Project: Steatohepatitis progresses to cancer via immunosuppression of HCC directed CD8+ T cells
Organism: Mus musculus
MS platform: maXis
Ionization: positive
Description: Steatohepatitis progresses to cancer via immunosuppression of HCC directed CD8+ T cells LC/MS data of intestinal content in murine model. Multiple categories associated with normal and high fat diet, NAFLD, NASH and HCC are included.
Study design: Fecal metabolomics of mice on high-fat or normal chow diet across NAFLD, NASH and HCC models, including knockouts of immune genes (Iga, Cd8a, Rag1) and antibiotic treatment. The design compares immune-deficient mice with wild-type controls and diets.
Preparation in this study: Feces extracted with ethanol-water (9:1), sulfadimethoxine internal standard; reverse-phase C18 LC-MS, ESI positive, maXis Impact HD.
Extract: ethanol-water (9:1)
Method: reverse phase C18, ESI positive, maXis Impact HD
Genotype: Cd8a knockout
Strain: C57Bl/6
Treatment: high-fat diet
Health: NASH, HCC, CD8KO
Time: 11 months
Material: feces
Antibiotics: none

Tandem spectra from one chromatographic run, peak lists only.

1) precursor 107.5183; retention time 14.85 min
|ProductMz|RelativeIntensity|
|:---|:---|
|77.004|3|
|78.998|6|
|84.017|36|
|86.004|18|
|87.004|7|
|93.021|100|
|94.024|10|
|95.011|24|
|100.130|11|
|105.029|11|

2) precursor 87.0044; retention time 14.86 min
|ProductMz|RelativeIntensity|
|:---|:---|
|75.012|50|
|84.015|100|
|87.007|22|

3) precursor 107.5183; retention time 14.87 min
|ProductMz|RelativeIntensity|
|:---|:---|
|75.012|14|
|77.000|10|
|84.015|19|
|86.007|49|
|87.004|3|
|88.952|5|
|93.020|100|
|94.009|5|
|95.012|43|
|95.893|2|
|97.009|8|
|98.015|5|
|104.037|6|
|105.030|14|

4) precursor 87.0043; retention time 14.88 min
|ProductMz|RelativeIntensity|
|:---|:---|
|80.014|65|
|84.016|100|

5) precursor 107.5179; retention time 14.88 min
|ProductMz|RelativeIntensity|
|:---|:---|
|77.001|7|
|77.977|7|
|82.980|6|
|84.015|34|
|86.006|41|
|93.020|100|
|94.022|6|
|95.014|34|
|96.008|6|
|97.993|5|
|98.021|6|

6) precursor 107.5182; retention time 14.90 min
|ProductMz|RelativeIntensity|
|:---|:---|
|82.977|8|
|84.016|28|
|85.012|12|
|86.005|75|
|86.028|10|
|88.954|7|
|93.022|100|
|95.014|19|
|96.011|12|
|100.992|7|
|104.024|13|
|105.029|13|

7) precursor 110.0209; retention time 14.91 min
|ProductMz|RelativeIntensity|
|:---|:---|
|77.998|10|
|82.996|1|
|86.006|2|
|86.889|1|
|87.004|100|
|88.005|2|
|93.018|1|
|95.015|4|
|96.010|82|
|97.009|5|
|97.030|2|
|98.015|8|
|99.013|46|
|99.948|5|
|100.015|4|
|100.035|1|
|105.015|6|
|106.015|2|
|107.020|2|
|108.020|9|
|110.021|6|

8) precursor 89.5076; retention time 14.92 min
|ProductMz|RelativeIntensity|
|:---|:---|
|77.998|3|
|79.018|2|
|86.007|2|
|87.004|100|
|87.031|2|
|87.063|2|
|87.095|2|
|88.006|1|

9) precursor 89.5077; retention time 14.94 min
|ProductMz|RelativeIntensity|
|:---|:---|
|77.998|11|
|82.995|5|
|86.009|12|
|86.975|3|
|87.004|100|
|87.999|3|

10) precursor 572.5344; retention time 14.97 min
|ProductMz|RelativeIntensity|
|:---|:---|
|98.978|5|
|131.008|6|
|188.002|6|
|259.910|6|
|282.920|5|
|337.198|9|
|400.963|5|
|422.035|5|
|465.894|5|
|495.506|5|
|514.500|5|
|517.938|6|
|526.508|100|
|527.010|18|
|528.144|5|
|528.499|5|
|528.535|7|
|540.505|10|
|544.004|6|
|545.002|6|
|557.382|5|
|559.197|6|

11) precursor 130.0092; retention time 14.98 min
|ProductMz|RelativeIntensity|
|:---|:---|
|79.001|13|
|85.084|7|
|86.096|100|
|87.099|10|
|88.955|9|
|89.942|7|
|90.946|24|
|97.007|8|
|100.941|10|
|103.973|8|
|109.020|10|
|112.991|8|
|113.015|10|
|113.964|37|
|114.973|49|
|115.973|9|
|121.040|14|
|124.999|8|
|127.969|11|
|128.050|11|
|128.077|24|
|130.011|13|

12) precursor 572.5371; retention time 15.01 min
|ProductMz|RelativeIntensity|
|:---|:---|
|93.071|7|
|149.016|14|
|231.907|11|
|244.993|11|
|283.263|9|
|293.060|8|
|297.027|7|
|331.062|9|
|336.079|8|
|337.203|17|
|360.048|7|
|416.164|8|
|426.695|7|
|440.151|8|
|445.109|11|
|448.265|9|
|488.520|7|
|526.453|11|
|526.509|100|
|526.939|8|
|527.005|22|
|543.996|8|

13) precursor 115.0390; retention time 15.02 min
|ProductMz|RelativeIntensity|
|:---|:---|
|74.936|18|
|78.989|6|
|81.950|6|
|82.980|5|
|84.012|9|
|84.977|7|
|90.897|13|
|90.947|100|
|91.046|6|
|93.956|5|
|94.950|9|
|95.011|10|
|98.069|7|
|99.946|3|
|100.944|62|
|101.020|10|
|101.946|5|
|108.014|8|
|108.958|15|
|110.977|6|
|112.993|8|
|113.038|14|
